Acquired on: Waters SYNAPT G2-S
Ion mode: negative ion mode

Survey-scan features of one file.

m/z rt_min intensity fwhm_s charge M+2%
154.948 1.62 7.5e2 50 - -
476.845 1.62 3.1e2 13 - -
594.852 1.62 2.6e2 48 - -
145.931 1.62 2.5e2 16 - -
291.883 1.62 2.4e2 11 - -
308.894 1.64 2.9e2 20 - -
244.878 1.65 3.0e2 13 - -
519.869 1.65 2.5e2 42 - -
379.921 1.65 2.3e2 64 - -
186.874 1.65 2.3e2 46 - -
156.895 1.68 2.7e2 24 - -
790.816 1.68 2.5e2 30 - -
512.851 1.70 4.7e2 8 - -
497.818 1.70 2.9e2 64 - -
490.804 1.70 2.7e2 83 - -
536.843 1.70 2.5e2 26 - -
297.900 1.70 2.3e2 20 - -
596.846 1.72 4.2e2 20 - -
702.787 1.72 2.5e2 24 - -
245.895 1.72 2.3e2 15 - -
634.798 1.73 3.3e2 24 - -
596.813 1.73 3.2e2 10 - -
650.763 1.73 2.3e2 12 - -
528.852 1.73 2.2e2 14 - -
498.825 1.75 4.7e2 45 - -
566.812 1.75 3.5e2 28 - -
534.876 1.75 3.4e2 21 - -
722.829 1.75 3.0e2 33 - -
329.872 1.75 2.3e2 39 - -
718.851 1.77 2.5e2 22 - -
365.887 1.77 2.3e2 22 - -
165.903 1.77 2.2e2 40 - -
196.904 1.77 2.1e2 13 - -
271.875 1.79 4.7e2 36 - -
322.901 1.79 4.3e2 14 - -
341.864 1.79 4.2e2 13 - -
246.921 1.79 2.7e2 67 - -
397.858 1.80 4.9e2 7 - -
476.839 1.80 3.1e2 24 - -
442.891 1.80 3.1e2 20 - -
804.736 1.80 2.6e2 6 - -
754.767 1.80 2.5e2 11 - -
358.936 1.80 2.4e2 23 - -
372.901 1.80 2.2e2 9 - -
240.928 1.80 2.2e2 6 - -
496.888 1.80 2.1e2 15 - -
792.858 1.80 2.1e2 23 - -
384.876 1.82 3.8e2 9 - -
618.823 1.82 2.6e2 9 - -
648.826 1.82 2.6e2 23 - -
195.906 1.82 2.6e2 22 - -
218.982 1.82 2.3e2 10 - -
838.756 1.84 2.2e2 8 - -
724.866 1.87 2.9e2 9 - -
324.897 1.87 2.7e2 26 - -
178.949 1.87 2.2e2 17 - -
792.764 1.87 2.1e2 8 - -
186.940 1.87 2.0e2 8 - -
502.905 1.88 3.0e2 34 - -
291.883 1.88 2.1e2 31 - -
321.857 1.92 7.8e2 146 - -
290.888 1.92 4.5e2 21 - -
352.919 1.92 2.7e2 12 - -
417.845 1.92 2.3e2 5 - -
227.885 1.92 2.2e2 16 - -
716.748 1.92 2.2e2 14 - -
431.837 1.92 2.0e2 7 - -
618.790 1.93 2.3e2 10 - -
326.837 1.93 2.1e2 18 - -
558.790 1.93 2.1e2 37 - -
186.929 1.95 1.2e3 131 - -
550.841 1.95 3.2e2 32 - -
597.777 1.95 2.5e2 8 - -
718.758 1.95 2.3e2 11 - -
544.825 1.97 2.8e2 6 - -
211.906 1.97 2.4e2 11 - -
520.847 1.97 2.4e2 11 - -
245.895 1.97 2.3e2 11 - -
240.930 1.99 2.2e2 11 - -
576.856 2.00 2.7e2 27 - -
349.851 2.00 2.2e2 6 - -
582.881 2.02 5.3e2 10 - -
528.854 2.02 2.7e2 11 - -
102.948 2.02 2.3e2 14 - -
664.799 2.05 2.1e2 10 - -
322.904 2.07 7.1e2 50 - -
358.875 2.07 4.3e2 19 - -
341.866 2.07 3.0e2 11 - -
218.981 2.07 2.2e2 9 - -
320.924 2.07 2.0e2 7 - -
397.858 2.08 4.0e2 24 - -
286.843 2.08 3.0e2 14 - -
420.906 2.08 2.9e2 30 - -
261.890 2.08 2.5e2 12 - -
458.886 2.08 2.5e2 8 - -
180.912 2.10 3.3e2 54 - -
558.788 2.10 2.4e2 17 - -
534.847 2.12 4.8e2 10 - -
496.886 2.12 2.8e2 20 - -
148.901 2.13 4.8e2 24 - -
502.896 2.13 2.7e2 14 - -
254.917 2.15 1.1e3 141 - -
738.795 2.15 2.5e2 10 - -
145.931 2.15 2.4e2 11 - -
199.007 2.15 2.2e2 16 - -
195.912 2.17 4.3e2 38 - -
324.864 2.17 3.1e2 20 - -
262.853 2.17 2.2e2 23 - -
543.823 2.17 2.1e2 38 - -
489.800 2.19 3.1e2 59 - -
320.886 2.19 2.3e2 43 - -
686.813 2.23 3.2e2 20 - -
352.917 2.23 2.7e2 17 - -
520.853 2.23 2.6e2 21 - -
324.898 2.23 2.0e2 19 - -
482.855 2.25 2.3e2 10 - -
762.761 2.25 2.1e2 11 - -
647.760 2.25 2.1e2 8 - -
444.870 2.27 3.6e2 20 - -
157.012 2.27 3.4e2 31 - -
680.800 2.27 2.2e2 27 - -
248.900 2.28 4.7e2 48 - -
316.885 2.28 2.8e2 18 - -
565.810 2.28 2.6e2 8 - -
533.834 2.28 2.3e2 34 - -
408.858 2.28 2.2e2 6 - -
597.777 2.28 2.1e2 47 - -
580.840 2.30 3.7e2 26 - -
576.863 2.30 3.2e2 26 - -
465.847 2.30 3.0e2 31 - -
159.894 2.30 2.9e2 37 - -
822.786 2.30 2.3e2 24 - -
692.832 2.30 2.2e2 21 - -
397.862 2.32 3.1e2 30 - -
442.894 2.32 2.8e2 5 - -
722.836 2.32 2.8e2 11 - -
362.851 2.33 2.6e2 45 - -
594.854 2.33 2.5e2 20 - -
102.949 2.33 2.2e2 25 - -
368.889 2.33 2.2e2 29 - -
444.866 2.35 4.2e2 35 - -
534.875 2.35 3.3e2 4 - -
372.899 2.35 2.7e2 18 - -
557.791 2.35 2.3e2 69 - -
291.885 2.35 2.2e2 23 - -
428.899 2.37 4.3e2 65 - -
447.842 2.37 2.4e2 38 - -
390.891 2.39 5.6e2 76 - -
244.878 2.39 2.5e2 8 - -
544.825 2.39 2.1e2 9 - -
279.857 2.41 3.2e2 40 - -
358.936 2.41 2.3e2 13 - -
290.891 2.43 3.0e2 23 - -
245.878 2.43 2.7e2 16 - -
245.895 2.43 2.7e2 28 - -
520.865 2.43 2.2e2 16 - -
145.931 2.43 2.1e2 33 - -
722.825 2.45 2.6e2 12 - -
340.873 2.45 2.5e2 9 - -
788.745 2.45 2.2e2 8 - -
262.926 2.47 2.9e2 16 - -
239.871 2.47 2.0e2 15 - -
332.879 2.48 2.6e2 22 - -
618.826 2.50 3.5e2 7 - -
308.915 2.50 2.8e2 12 - -
245.887 2.50 2.6e2 10 - -
344.876 2.50 2.4e2 7 - -
458.879 2.52 4.2e2 107 - -
508.874 2.52 3.5e2 26 - -
178.949 2.52 3.1e2 33 - -
550.842 2.52 2.9e2 23 - -
408.854 2.52 2.5e2 19 - -
262.891 2.52 2.0e2 16 - -
379.853 2.52 2.0e2 9 - -
529.789 2.55 4.9e2 22 - -
385.872 2.55 3.9e2 24 - -
790.819 2.55 3.3e2 26 - -
686.817 2.55 3.1e2 17 - -
376.905 2.55 2.6e2 39 - -
510.879 2.55 2.5e2 41 - -
559.789 2.55 2.2e2 45 - -
612.815 2.55 2.1e2 25 - -
322.862 2.57 4.0e2 13 - -
316.888 2.57 3.7e2 28 - -
417.844 2.57 2.9e2 32 - -
162.956 2.57 2.1e2 10 - -
376.881 2.60 3.5e2 38 - -
384.874 2.60 3.4e2 19 - -
738.806 2.60 2.1e2 10 - -
216.944 2.60 2.1e2 70 - -
565.804 2.60 2.0e2 31 - -
562.897 2.60 2.0e2 22 - -
89.024 2.61 2.4e2 29 - -
214.913 2.61 2.3e2 13 - -
528.822 2.63 2.7e2 16 - -
452.861 2.63 2.5e2 54 - -
754.801 2.63 2.3e2 22 - -
462.876 2.63 2.3e2 24 - -
349.850 2.65 2.3e2 10 - -
360.910 2.67 7.7e2 13 - -
